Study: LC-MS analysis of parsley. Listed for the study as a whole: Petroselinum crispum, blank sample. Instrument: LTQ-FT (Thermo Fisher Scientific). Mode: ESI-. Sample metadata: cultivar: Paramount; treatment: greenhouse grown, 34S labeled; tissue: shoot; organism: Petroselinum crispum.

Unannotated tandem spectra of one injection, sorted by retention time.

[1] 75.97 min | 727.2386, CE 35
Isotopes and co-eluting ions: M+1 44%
396.2562 11
501.2509 44
502.2370 100
503.1641 29
520.2142 18
534.2848 10
538.2713 12
551.3730 25
552.2125 59
553.3003 30

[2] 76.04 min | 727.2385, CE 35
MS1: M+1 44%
353.1501 13
371.1564 16
395.2421 20
501.1891 100
502.2572 25
519.1709 28
533.1727 12
537.2368 13
551.1878 88
552.2610 21

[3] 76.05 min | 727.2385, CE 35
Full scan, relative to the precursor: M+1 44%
341.1313 11
395.2003 12
501.2515 42
502.2198 100
503.2567 40
520.2422 21
551.2766 31
552.3095 79
553.2344 33
684.4921 12

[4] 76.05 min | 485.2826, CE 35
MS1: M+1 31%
256.3242 7
280.1491 51
413.3306 8
421.4299 50
428.3164 27
429.2900 33
430.2403 6
469.3501 100
470.3204 58
471.3633 7

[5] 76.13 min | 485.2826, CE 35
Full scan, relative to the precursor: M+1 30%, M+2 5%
280.1362 46
421.3658 43
422.4602 9
427.3648 7
428.3053 22
429.2996 33
455.3425 7
469.3259 100
470.3322 61
471.3574 8

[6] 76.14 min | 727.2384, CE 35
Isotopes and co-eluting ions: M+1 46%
395.0475 13
396.1842 17
501.1695 38
502.2261 100
503.2164 37
520.2234 21
538.3130 13
551.2354 31
552.2259 69
553.3317 34

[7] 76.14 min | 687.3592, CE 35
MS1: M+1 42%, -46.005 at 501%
279.0903 100
280.1384 68
294.2886 98
423.1704 68
512.4965 48
627.4332 53
640.7697 83
650.3979 57
664.9376 56
668.8727 77

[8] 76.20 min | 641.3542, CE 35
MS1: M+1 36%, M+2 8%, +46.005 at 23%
211.2142 4
212.1551 2
387.2753 2
388.4653 3
623.6974 8
624.4340 100

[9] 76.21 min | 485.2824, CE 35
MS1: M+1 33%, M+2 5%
256.2240 9
280.1514 47
421.3835 45
422.4770 10
428.2794 23
429.2735 39
430.3477 7
469.2968 100
470.3270 66
471.3964 9

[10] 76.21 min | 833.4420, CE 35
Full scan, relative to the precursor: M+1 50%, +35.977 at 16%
249.1783 3
260.2553 37
303.2972 10
321.2321 100
347.2746 3
539.3345 5
540.3412 6
583.3243 6
772.4503 3
815.4037 73

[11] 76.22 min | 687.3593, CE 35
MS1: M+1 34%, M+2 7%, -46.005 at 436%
279.3125 56
281.2386 100
435.3219 30
520.0920 23
559.6651 49
623.5735 36
641.2831 68
643.2728 23
651.2189 36
669.5205 60

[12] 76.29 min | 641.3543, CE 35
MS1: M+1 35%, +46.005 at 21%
211.2628 4
387.2866 4
447.3030 2
597.3702 2
623.3262 100

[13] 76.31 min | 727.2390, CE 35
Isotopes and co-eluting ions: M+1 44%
371.1020 12
395.2508 18
409.0292 13
501.2756 96
519.2997 16
533.2652 23
551.2986 100
680.1905 22
683.1980 10
709.2382 19

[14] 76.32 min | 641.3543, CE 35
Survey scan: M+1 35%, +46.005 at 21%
211.1484 6
212.2361 2
387.2446 2
388.4337 3
624.3091 100

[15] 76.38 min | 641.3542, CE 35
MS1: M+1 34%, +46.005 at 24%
211.1599 4
387.3679 3
447.2820 3
623.3204 100

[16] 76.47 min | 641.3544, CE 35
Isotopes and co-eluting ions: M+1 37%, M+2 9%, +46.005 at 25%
211.2111 4
387.3781 3
447.3765 2
623.3921 100

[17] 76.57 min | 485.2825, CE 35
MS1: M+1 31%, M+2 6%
255.2403 7
256.2950 13
280.1219 41
421.3967 46
422.4648 9
428.3018 28
429.3077 39
469.3185 100
470.3109 64
471.4535 8

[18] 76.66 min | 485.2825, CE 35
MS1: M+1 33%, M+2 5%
255.2407 7
256.2917 18
280.2148 43
421.4253 43
422.4643 9
428.2842 23
429.2486 30
469.2850 100
470.3099 59
471.3854 9

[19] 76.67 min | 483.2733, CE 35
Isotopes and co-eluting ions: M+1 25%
153.0583 12
227.1480 6
255.2799 100

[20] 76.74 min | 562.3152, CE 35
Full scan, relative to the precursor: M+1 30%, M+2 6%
502.3087 100

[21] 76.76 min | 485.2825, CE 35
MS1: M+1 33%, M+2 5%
256.2568 13
280.1673 48
421.3745 46
422.3839 8
428.2202 25
429.2838 34
430.3912 8
469.2907 100
470.3437 53
471.3356 8

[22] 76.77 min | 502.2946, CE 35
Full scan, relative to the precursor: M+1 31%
224.2129 3
242.0808 2
277.1937 100

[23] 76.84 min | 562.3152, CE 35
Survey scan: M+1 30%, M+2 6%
269.1014 8
502.3497 100
503.3544 6

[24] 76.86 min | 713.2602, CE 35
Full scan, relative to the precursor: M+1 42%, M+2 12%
297.1356 3
311.2409 4
369.1918 19
383.2453 5
505.2396 92
519.2428 22
523.3722 9
537.3344 100
551.2791 4
698.4365 11

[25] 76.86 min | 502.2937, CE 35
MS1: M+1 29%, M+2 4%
224.2107 3
277.3238 100

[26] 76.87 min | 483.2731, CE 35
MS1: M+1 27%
153.0154 11
226.9978 6
245.0128 3
255.2762 100

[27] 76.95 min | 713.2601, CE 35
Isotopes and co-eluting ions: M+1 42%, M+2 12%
311.1949 5
343.3520 3
369.2753 17
383.2059 6
505.2095 88
519.2880 27
523.2014 12
537.2979 100
551.3304 5
698.3442 8

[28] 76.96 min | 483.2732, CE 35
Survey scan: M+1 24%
153.0695 10
227.0967 5
255.2586 100

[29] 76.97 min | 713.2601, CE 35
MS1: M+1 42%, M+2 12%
369.1317 20
383.2685 6
505.2384 83
506.2313 31
519.2012 22
520.2250 9
523.2650 11
537.2333 100
538.3268 33
698.2184 11

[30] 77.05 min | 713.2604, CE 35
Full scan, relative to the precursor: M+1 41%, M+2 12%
311.1622 6
369.2435 21
383.3736 7
505.2162 91
519.3325 35
523.1680 11
537.2879 100
538.2660 5
551.4529 5
698.1938 9

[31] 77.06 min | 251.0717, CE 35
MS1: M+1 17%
191.2346 9
204.8821 7
206.2404 23
207.1545 100
207.9891 63
209.0947 14
223.1486 87
233.2385 32
234.8951 23
236.0724 12

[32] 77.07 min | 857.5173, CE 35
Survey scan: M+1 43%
241.1356 6
279.3353 82
297.0948 20
413.2322 7
415.1769 61
576.7191 8
577.3676 100
578.4785 6
595.3531 23
596.2769 6

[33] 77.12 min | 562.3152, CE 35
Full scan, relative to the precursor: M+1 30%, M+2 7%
269.1552 7
502.2435 100

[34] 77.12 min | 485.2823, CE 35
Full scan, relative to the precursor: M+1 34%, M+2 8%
256.2305 16
280.1473 41
421.4066 46
422.4668 10
428.3014 23
429.3039 31
430.3885 9
469.3738 100
470.3851 54
471.3389 7

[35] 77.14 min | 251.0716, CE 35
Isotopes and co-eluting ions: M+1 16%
179.0417 10
181.1442 5
194.1082 6
204.9475 6
207.0515 80
208.1284 20
209.1573 18
222.0099 27
223.0986 100

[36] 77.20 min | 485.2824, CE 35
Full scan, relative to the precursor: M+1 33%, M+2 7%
255.1846 6
280.1296 40
421.3752 40
422.4257 10
427.3403 7
428.2710 20
429.2902 34
469.3250 100
470.2942 57
471.3841 10

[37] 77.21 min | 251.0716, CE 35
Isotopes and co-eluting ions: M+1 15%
179.1428 1
180.2296 1
192.9281 1
205.9892 3
207.2081 10
208.1824 5
222.1144 5
223.1239 8
233.1457 2
251.0703 100

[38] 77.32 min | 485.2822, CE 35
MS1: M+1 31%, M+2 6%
256.2489 8
280.1437 47
421.4026 44
422.4593 14
428.3279 23
429.3550 31
430.2948 8
469.3942 100
470.3972 52
471.3185 9

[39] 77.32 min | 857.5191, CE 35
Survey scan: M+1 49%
241.0952 9
279.2306 62
297.0724 13
415.2722 45
433.3823 5
577.2925 100
579.3752 8
595.3651 21
693.0734 3
811.5580 4

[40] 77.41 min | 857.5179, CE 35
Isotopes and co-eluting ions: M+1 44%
240.9457 6
279.2851 83
297.0726 7
415.3082 64
577.3794 100
595.3157 16
767.7039 4
811.4385 5
825.1506 4
839.7219 6

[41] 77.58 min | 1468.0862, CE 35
1295.5562 16
1310.2295 12
1428.2614 14
1432.4386 14
1436.9899 8
1438.2025 100
1438.8065 11
1442.8514 29
1446.9421 37
1452.6893 8

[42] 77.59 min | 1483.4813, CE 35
903.2666 28
1151.6855 22
1305.9089 31
1443.7006 26
1453.5314 100
1462.8440 21

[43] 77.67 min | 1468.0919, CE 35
1295.4882 15
1310.1233 7
1350.8750 5
1428.2134 15
1432.3518 16
1436.8436 5
1438.2108 100
1442.9424 22
1446.9620 36
1452.9187 8

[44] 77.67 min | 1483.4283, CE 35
1151.5410 16
1323.2078 23
1425.8290 40
1443.9158 27
1446.7723 100
1453.3167 13
1453.9343 17
1458.1881 39
1461.8838 54
1462.6158 13

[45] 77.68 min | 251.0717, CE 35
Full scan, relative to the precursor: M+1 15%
122.9494 15
163.0547 19
190.8434 9
206.1788 13
207.2483 93
208.1333 48
222.2351 53
223.2130 100
224.0287 10
233.2082 27

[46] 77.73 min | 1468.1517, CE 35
1295.5762 13
1310.1974 6
1350.6925 4
1428.3772 13
1432.3457 15
1437.0582 7
1438.2528 100
1442.9374 24
1446.9463 30
1452.8671 9

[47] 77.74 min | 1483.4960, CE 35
891.5811 42
1015.4652 24
1107.8381 37
1151.6772 22
1323.9668 47
1357.7939 23
1405.9869 26
1453.3817 89
1457.4589 100
1462.2620 58

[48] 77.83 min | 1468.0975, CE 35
1295.5500 14
1310.0251 9
1428.2223 12
1432.3278 20
1437.0035 7
1438.2124 100
1440.9214 4
1442.8077 27
1446.9388 32
1452.7754 6

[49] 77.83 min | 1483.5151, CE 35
541.4749 42
1422.3688 89
1432.4401 44
1438.9723 100
1442.7050 22
1447.7910 93
1454.2791 86

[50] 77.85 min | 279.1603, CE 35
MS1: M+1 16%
137.0778 8
178.0407 51
207.1460 100
222.0334 44
235.2122 58
251.1656 4

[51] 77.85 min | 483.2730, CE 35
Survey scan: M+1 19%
153.0378 11
226.9868 8
255.2402 100

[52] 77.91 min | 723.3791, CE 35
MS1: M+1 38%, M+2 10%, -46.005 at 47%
397.2745 14
677.2138 100
703.6552 3

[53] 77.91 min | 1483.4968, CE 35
1151.1243 100
1335.4033 24
1432.4584 38
1459.7532 13

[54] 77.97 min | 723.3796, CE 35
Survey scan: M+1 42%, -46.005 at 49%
397.0823 15
415.2678 2
677.1423 100

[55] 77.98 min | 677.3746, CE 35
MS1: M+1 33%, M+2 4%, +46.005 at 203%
235.2312 5
279.2755 4
287.1786 3
305.1735 9
397.1531 100
415.2447 43

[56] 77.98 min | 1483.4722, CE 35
1051.0020 80
1302.7950 10
1453.5363 100
1454.6638 19
1457.9530 47
1462.2506 50

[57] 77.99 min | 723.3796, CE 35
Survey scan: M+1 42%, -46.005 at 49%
397.2078 6
415.2318 3
443.4439 3
487.8653 3
587.3386 3
677.4102 22
678.3058 100
696.4545 3
703.6993 4
704.8543 4

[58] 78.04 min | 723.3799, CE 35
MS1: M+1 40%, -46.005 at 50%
397.2678 15
469.5577 2
677.2183 100
679.1998 4
705.3333 3

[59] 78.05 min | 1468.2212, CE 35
1295.8320 17
1310.3143 10
1428.3242 14
1432.1815 6
1432.8817 8
1436.9457 9
1438.3417 100
1442.9408 29
1447.0499 30
1452.8212 10

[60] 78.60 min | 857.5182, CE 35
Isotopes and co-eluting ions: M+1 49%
241.1304 11
279.2735 91
297.1795 18
415.3269 58
575.1475 3
577.3343 100
578.8975 3
579.5270 4
595.2950 24
813.3072 4

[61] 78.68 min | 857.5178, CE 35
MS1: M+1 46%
241.0835 10
277.1050 4
279.3504 70
281.3113 5
297.1512 9
415.2380 40
433.3513 4
577.3221 100
579.4097 5
595.4239 21

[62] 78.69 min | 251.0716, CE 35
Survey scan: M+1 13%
105.0892 17
182.8035 7
194.1392 11
195.1492 8
207.1329 99
209.1823 29
222.0794 65
223.1201 100
233.1633 42
235.2647 9

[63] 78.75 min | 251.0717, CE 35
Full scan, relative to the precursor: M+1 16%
101.0111 10
163.0214 11
179.1547 13
189.1250 9
207.0779 100
208.0021 72
208.9930 27
222.0027 88
223.0781 68
232.8154 15

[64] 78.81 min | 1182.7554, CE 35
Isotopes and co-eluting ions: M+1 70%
976.3052 23
1096.0249 34
1117.3308 39
1122.7061 100
1146.5762 61

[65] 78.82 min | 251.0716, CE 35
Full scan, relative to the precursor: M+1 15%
149.0141 18
192.8484 32
194.2463 22
205.9650 33
207.0169 100
208.1358 91
209.1530 55
222.1168 53
223.0943 97
233.1342 64

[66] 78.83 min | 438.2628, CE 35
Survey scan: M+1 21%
241.2309 100

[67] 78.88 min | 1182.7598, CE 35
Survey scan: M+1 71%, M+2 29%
825.6617 37
844.7939 71
975.7904 28
1122.5657 100

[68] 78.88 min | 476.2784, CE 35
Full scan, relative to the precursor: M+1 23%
279.2511 100

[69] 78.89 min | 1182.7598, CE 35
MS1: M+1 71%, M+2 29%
541.1417 64
606.3953 51
1073.5531 100
1095.1414 51

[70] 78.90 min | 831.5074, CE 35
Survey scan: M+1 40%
241.0119 13
277.3347 45
296.9924 17
391.2964 43
405.1981 6
553.2631 100
571.4000 20
575.3245 47
770.5059 43
771.4372 48

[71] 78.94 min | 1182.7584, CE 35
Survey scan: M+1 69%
873.6340 36
976.4911 100
1072.6746 42
1122.3003 33
1138.6216 74
1139.6407 39

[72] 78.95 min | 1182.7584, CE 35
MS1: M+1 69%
895.2955 100
996.3470 62
1009.1963 68

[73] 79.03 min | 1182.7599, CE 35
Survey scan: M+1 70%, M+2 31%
755.7027 39
830.5839 100
842.7031 66
1079.6219 44

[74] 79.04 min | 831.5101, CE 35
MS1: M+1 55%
240.9998 15
255.2438 38
277.2705 17
297.0280 32
391.3149 52
413.2917 16
553.2755 100
571.3497 21
770.5235 41
771.4698 85

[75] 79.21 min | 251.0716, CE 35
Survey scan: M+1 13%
137.0782 47
153.0612 35
165.1943 32
166.1411 22
194.1677 17
207.0617 100
208.0953 51
223.1985 60
224.1195 21
233.2367 74

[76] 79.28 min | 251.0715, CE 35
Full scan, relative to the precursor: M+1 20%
137.0860 45
151.1436 18
153.0150 11
165.0121 51
194.1873 24
207.0592 94
208.0768 32
222.0584 20
223.1102 100
233.1724 77

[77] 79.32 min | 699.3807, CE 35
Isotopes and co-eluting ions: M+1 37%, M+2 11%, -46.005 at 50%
279.3237 9
280.1909 2
397.0987 8
653.1898 100

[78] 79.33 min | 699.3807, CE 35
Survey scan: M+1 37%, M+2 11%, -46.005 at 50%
279.2790 7
388.0821 4
397.3649 4
398.2285 4
444.4408 4
645.4445 5
653.1617 30
654.2469 100
670.2493 3
682.6844 6

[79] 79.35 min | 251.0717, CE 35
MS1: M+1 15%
137.0917 64
151.0142 32
165.1403 28
166.1384 30
194.1628 35
207.1557 88
208.1096 16
222.1171 25
223.1737 100
233.2684 84

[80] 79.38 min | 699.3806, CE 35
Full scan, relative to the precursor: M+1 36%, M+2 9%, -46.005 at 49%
279.2527 3
397.2079 7
415.1630 2
652.6272 8
653.2682 100

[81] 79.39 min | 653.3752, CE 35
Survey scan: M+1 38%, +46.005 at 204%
235.1448 6
287.1415 4
305.1352 5
397.1573 100
415.2137 31

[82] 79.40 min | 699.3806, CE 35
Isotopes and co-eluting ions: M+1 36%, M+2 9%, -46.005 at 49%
228.1914 3
249.2800 5
397.0943 13
449.3588 9
467.1622 20
653.4888 61
654.2686 100
678.2135 6
681.4051 16
682.4012 10

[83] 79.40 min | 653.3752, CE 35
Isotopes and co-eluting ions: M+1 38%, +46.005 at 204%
235.0951 9
236.1882 3
287.3092 3
288.1801 4
305.1270 9
306.1004 4
397.1498 100
398.1666 93
415.1514 33
416.1658 20

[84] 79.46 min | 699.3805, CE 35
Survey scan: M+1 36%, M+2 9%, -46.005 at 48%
397.2472 9
415.2646 2
652.7089 13
653.3371 100
681.5156 2

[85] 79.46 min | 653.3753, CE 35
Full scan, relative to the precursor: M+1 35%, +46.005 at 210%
235.1678 6
287.1644 5
305.1630 5
397.1863 100
415.1964 40

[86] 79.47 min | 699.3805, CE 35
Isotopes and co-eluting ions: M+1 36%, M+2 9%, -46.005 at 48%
249.2331 16
280.3438 10
372.2551 5
467.2901 11
582.7800 6
653.1216 65
654.3600 100
678.2535 6
681.4333 58
682.3784 16

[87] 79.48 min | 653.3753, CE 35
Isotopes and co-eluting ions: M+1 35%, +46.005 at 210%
235.1516 8
287.1234 4
288.0369 4
305.1702 8
306.2674 3
397.1523 100
398.1175 84
415.1895 28
416.2107 35

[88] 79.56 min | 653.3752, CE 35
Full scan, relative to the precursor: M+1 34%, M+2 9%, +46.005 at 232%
235.1064 11
236.0780 3
287.1058 5
288.1392 3
305.0175 6
397.1417 100
398.1855 81
415.1483 38
416.2708 29
610.3197 3

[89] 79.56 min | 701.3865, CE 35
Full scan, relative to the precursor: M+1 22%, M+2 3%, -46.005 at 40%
385.3068 7
431.2464 12
468.2711 13
616.9771 21
621.3307 7
641.1764 21
655.1484 100
682.1966 13
683.3239 40
684.4780 19

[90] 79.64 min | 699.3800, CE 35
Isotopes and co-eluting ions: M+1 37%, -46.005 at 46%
391.0563 9
435.3165 10
445.1746 10
539.6990 12
615.0319 9
654.5765 11
655.2642 100
659.4830 12
682.3919 22
683.1000 10

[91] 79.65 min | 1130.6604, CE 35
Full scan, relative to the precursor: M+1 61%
476.2255 48
821.6179 43
857.5110 95
870.4883 44
880.6760 38
1012.9884 100
1068.7330 57
1070.1866 25
1086.9016 15

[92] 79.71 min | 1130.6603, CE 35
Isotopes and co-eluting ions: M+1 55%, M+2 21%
393.3716 39
536.7443 44
581.1428 34
608.3278 32
730.9712 58
1042.4315 20
1052.2721 21
1056.1510 17
1086.2208 100
1087.0790 39

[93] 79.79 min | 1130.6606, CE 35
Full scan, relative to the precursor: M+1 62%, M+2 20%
476.7491 100
489.2260 36
681.4545 35
805.0219 31
857.4121 59
967.0371 64
1068.2021 45
1094.4097 31
1112.3872 58

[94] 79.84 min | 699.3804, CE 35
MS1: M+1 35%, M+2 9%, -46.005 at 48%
397.2172 9
415.0068 2
653.2429 100

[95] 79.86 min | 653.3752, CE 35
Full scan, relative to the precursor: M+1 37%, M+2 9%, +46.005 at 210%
235.1410 6
287.1688 3
305.1488 5
397.2518 100
415.2576 38

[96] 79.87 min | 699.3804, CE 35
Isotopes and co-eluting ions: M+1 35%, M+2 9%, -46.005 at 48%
279.2677 11
280.2381 11
398.1495 8
463.2438 6
597.8070 5
639.6003 4
653.8669 100
654.4824 73
681.9855 10
682.6862 4

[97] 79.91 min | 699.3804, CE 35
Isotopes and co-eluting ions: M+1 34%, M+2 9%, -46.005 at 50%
397.1564 8
435.2484 3
436.3647 5
448.3244 2
540.0863 2
653.0822 100
681.3632 3

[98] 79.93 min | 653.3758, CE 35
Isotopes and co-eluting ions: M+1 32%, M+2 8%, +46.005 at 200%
235.1812 9
287.2978 2
305.1988 6
355.4148 3
397.1285 100
415.2031 36
635.5363 2

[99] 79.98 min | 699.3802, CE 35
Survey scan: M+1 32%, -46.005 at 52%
239.2773 10
279.3020 18
280.3236 8
397.2333 9
417.3397 7
418.4390 9
463.5057 8
540.2681 6
653.1130 100
655.1076 4

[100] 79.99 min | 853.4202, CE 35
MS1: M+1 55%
717.3057 44
731.4580 23
735.4409 76
737.2917 19
773.3950 18
775.4594 46
791.4414 20
793.4390 40
817.4506 25
835.4500 100
